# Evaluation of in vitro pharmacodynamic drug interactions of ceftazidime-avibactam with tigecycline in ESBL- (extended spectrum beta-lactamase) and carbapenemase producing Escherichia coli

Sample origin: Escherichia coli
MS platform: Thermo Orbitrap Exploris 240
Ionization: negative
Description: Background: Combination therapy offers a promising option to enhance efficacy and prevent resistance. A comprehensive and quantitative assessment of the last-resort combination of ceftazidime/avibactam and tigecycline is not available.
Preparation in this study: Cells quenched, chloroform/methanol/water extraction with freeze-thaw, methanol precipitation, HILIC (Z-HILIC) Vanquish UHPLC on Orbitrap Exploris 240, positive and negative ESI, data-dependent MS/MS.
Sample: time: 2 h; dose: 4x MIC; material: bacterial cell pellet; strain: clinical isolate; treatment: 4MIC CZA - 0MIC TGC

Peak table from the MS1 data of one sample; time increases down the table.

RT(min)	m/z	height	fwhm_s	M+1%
0.70	515.4323	4.3e5	4	-
0.70	425.3641	4.0e5	3	-
0.70	469.4628	3.8e5	3	-
0.70	441.2032	3.5e5	3	-
0.71	395.3899	1.9e6	6	36
0.71	421.4056	1.7e6	5	22
0.71	463.4524	1.6e6	5	-
0.71	661.6865	1.6e6	4	-
0.71	359.3172	1.5e6	4	-
0.71	437.4367	1.5e6	5	33
0.71	323.2593	1.4e6	4	-
0.71	591.6084	1.4e6	4	51
0.71	387.3488	1.4e6	4	-
0.71	399.3121	1.2e6	4	-
0.71	343.3220	1.0e6	4	-
0.71	387.2758	9.4e5	3	-
0.71	459.3695	9.4e5	4	-
0.71	417.3592	9.2e5	4	-
0.71	179.1079	9.2e5	3	-
0.71	429.3226	8.9e5	2	-
0.71	408.2063	8.2e5	4	-
0.71	431.3385	8.1e5	2	-
0.71	181.0872	7.9e5	4	-
0.71	387.3121	7.5e5	2	-
0.71	385.3330	7.2e5	4	-
0.71	385.3693	6.9e5	3	-
0.71	483.4057	6.7e5	5	-
0.71	414.3593	6.7e5	4	-
0.71	385.2965	6.5e5	2	-
0.71	371.2809	6.5e5	4	-
0.71	487.4014	6.4e5	4	-
0.71	389.2329	6.1e5	3	-
0.71	220.1469	5.9e5	4	-
0.71	469.4263	5.9e5	4	-
0.71	473.3852	5.4e5	3	-
0.71	427.3797	4.9e5	5	-
0.71	393.3382	4.7e5	4	-
0.71	383.3172	4.6e5	3	-
0.71	209.1548	3.7e5	5	-
0.72	372.3125	2.4e6	4	18
0.72	379.3588	2.3e6	4	28
0.72	242.1763	2.1e6	5	21
0.72	401.3279	2.0e6	4	21
0.72	415.3068	1.6e6	4	-
0.72	465.4316	1.6e6	5	-
0.72	157.1236	1.4e6	5	-
0.72	247.1705	1.3e6	4	-
0.72	375.3121	1.2e6	3	-
0.72	400.3439	1.1e6	4	-
0.72	301.2749	1.0e6	3	-
0.72	401.2915	1.0e6	4	-
0.72	703.7331	9.8e5	2	-
0.72	373.2964	7.9e5	2	-
0.72	428.3386	7.7e5	3	-
0.72	659.6708	7.2e5	4	-
0.72	306.1461	7.1e5	4	-
0.72	765.4915	7.0e5	2	-
0.72	443.3383	7.0e5	4	-
0.72	253.1447	6.9e5	6	-
0.72	343.2859	5.7e5	4	-
0.72	521.4935	4.9e5	4	-
0.72	471.3696	4.8e5	4	-
0.72	273.1497	4.3e5	3	-
0.72	479.4473	3.9e5	3	-
0.72	236.1055	3.8e5	6	-
0.73	320.1618	2.3e6	4	-
0.73	235.1341	1.9e6	3	-
0.73	389.2914	1.9e6	4	-
0.73	417.2514	1.8e6	4	-
0.73	262.1813	1.7e6	4	-
0.73	208.0980	1.6e6	3	-
0.73	437.2409	1.6e6	4	-
0.73	317.2698	1.4e6	4	-
0.73	359.2808	1.1e6	4	-
0.73	388.2248	1.1e6	4	-
0.73	295.1665	1.0e6	3	-
0.73	386.3281	9.4e5	4	-
0.73	373.2602	8.6e5	2	-
0.73	295.2281	8.0e5	2	-
0.73	220.1708	7.5e5	2	-
0.73	333.2652	6.9e5	2	-
0.73	275.1654	6.4e5	2	-
0.73	132.8680	6.3e5	6	-
0.73	337.2750	6.0e5	4	-
0.73	361.2964	5.8e5	4	-
0.73	457.3539	5.8e5	4	-
0.73	431.3020	5.5e5	2	-
0.73	371.2442	5.0e5	2	-
0.73	509.4941	3.2e5	4	-
0.74	627.5604	2.3e6	2	-
0.74	281.2123	2.1e6	4	-
0.74	423.3850	2.1e6	5	31
0.74	224.0280	2.0e6	4	-
0.74	298.1661	1.7e6	5	-
0.74	246.1500	1.4e6	4	-
0.74	404.2197	1.2e6	5	-
0.74	435.2252	1.1e6	4	-
0.74	543.4647	1.0e6	5	-
0.74	698.5469	9.2e5	3	-
0.74	345.2288	8.4e5	3	-
